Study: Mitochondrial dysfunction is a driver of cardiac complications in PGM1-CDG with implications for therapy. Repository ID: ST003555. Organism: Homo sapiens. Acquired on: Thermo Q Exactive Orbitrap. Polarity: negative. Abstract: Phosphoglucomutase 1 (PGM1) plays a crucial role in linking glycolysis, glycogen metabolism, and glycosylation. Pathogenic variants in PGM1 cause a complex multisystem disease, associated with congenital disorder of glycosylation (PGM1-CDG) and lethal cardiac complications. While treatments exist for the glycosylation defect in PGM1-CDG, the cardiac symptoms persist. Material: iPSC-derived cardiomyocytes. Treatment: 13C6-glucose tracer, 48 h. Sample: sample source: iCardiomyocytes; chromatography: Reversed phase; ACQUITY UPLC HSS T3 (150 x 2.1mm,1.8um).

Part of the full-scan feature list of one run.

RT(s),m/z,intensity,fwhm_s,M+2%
1380,307.112,9.4e6,11,4
1380,229.135,7.2e5,10,-
1380,471.272,5.6e5,12,-
1380,288.145,4.8e5,14,-
1381,441.334,4.4e5,29,-
1381,343.260,1.6e6,17,-
1381,365.117,6.6e5,13,-
1382,385.307,1.0e6,23,-
1382,212.123,5.8e5,13,-
1383,156.140,9.1e5,15,-
1383,456.280,8.9e5,10,-
1383,427.318,6.0e5,20,-
1384,212.135,8.5e5,11,-
1384,287.197,6.9e5,22,-
1384,422.302,5.9e5,12,-
1384,213.127,5.2e5,11,-
1384,566.419,5.0e5,13,-
1384,455.277,3.4e6,10,-
1384,371.255,7.7e5,13,-
1384,376.135,5.3e5,13,-
1384,442.301,5.0e5,13,-
1385,294.132,4.3e6,14,-
1385,447.248,9.5e5,6,-
1385,441.261,5.5e5,10,-
1385,372.239,4.6e5,14,-
1386,425.266,7.3e6,9,3
1386,157.107,1.1e6,16,-
1386,552.439,3.5e6,12,-
1386,422.204,2.3e6,13,9
1386,511.340,2.0e6,13,-
1386,334.094,2.0e6,3,-
1386,441.297,1.6e6,13,-
1386,457.292,5.4e5,10,-
1387,73.030,1.0e7,14,-
1387,168.140,6.3e5,17,-
1387,399.323,1.2e7,20,-
1387,116.929,1.0e7,27,-
1387,339.301,2.4e6,20,-
1388,553.443,1.2e6,10,-
1388,375.278,7.2e5,18,-
1389,667.191,1.3e6,6,-
1389,433.017,1.3e6,6,-
1389,546.229,9.1e5,7,-
1389,212.125,6.8e5,10,-
1390,192.049,1.1e7,10,5
1390,289.101,2.3e6,9,-
1390,415.094,7.2e5,10,-
1390,340.304,5.6e5,21,-
1390,689.172,4.5e5,8,-
1390,127.077,8.4e6,18,-
1390,285.182,9.6e5,29,-
1390,209.080,4.6e5,13,-
1391,240.124,2.2e6,51,-
1391,165.056,5.5e5,13,-
1392,128.108,7.8e6,3,-
1392,130.944,1.7e7,11,-
1392,209.106,9.6e5,18,-
1392,212.135,5.5e5,5,-
1394,353.280,9.0e6,20,-
1394,226.138,2.3e6,9,-
1395,353.048,7.9e6,9,4
1395,238.145,3.5e6,23,-
1395,226.150,2.3e6,7,-
1395,298.166,1.8e6,19,-
1395,220.134,7.1e5,20,-
1395,423.123,5.1e5,9,-
1395,439.282,5.5e6,9,4
1395,201.113,2.5e6,15,-
1395,566.455,2.5e6,10,-
1395,580.434,9.6e5,10,-
1395,461.264,7.9e5,10,-
1395,499.303,5.5e5,25,-
1395,286.129,5.4e5,35,-
1395,470.296,5.2e5,14,-
1395,226.181,5.0e5,14,-
1396,439.318,8.6e5,15,-
1396,497.324,7.5e5,14,-
1396,560.245,7.0e5,6,-
1396,456.316,5.8e5,17,-
1396,465.298,7.3e5,11,-
1396,471.308,5.0e5,17,-
1396,226.134,5.0e5,8,-
1396,582.226,4.4e5,9,-
1397,142.124,2.2e6,24,-
1397,322.132,1.0e6,13,-
1397,567.459,9.5e5,9,-
1397,354.064,7.2e5,9,-
1397,262.121,4.6e5,13,-
1398,436.220,3.7e6,16,8
1398,326.070,4.8e5,13,-
1398,116.929,1.2e7,22,-
1398,308.148,7.8e6,15,-
1398,132.924,4.5e6,127,-
1398,116.921,4.4e6,130,-
1398,385.270,2.2e6,17,-
1398,227.142,2.0e6,14,18
1398,469.293,1.8e6,16,-
1398,386.254,6.3e5,14,-
1398,388.270,5.9e5,13,-
1398,436.318,5.1e5,9,-
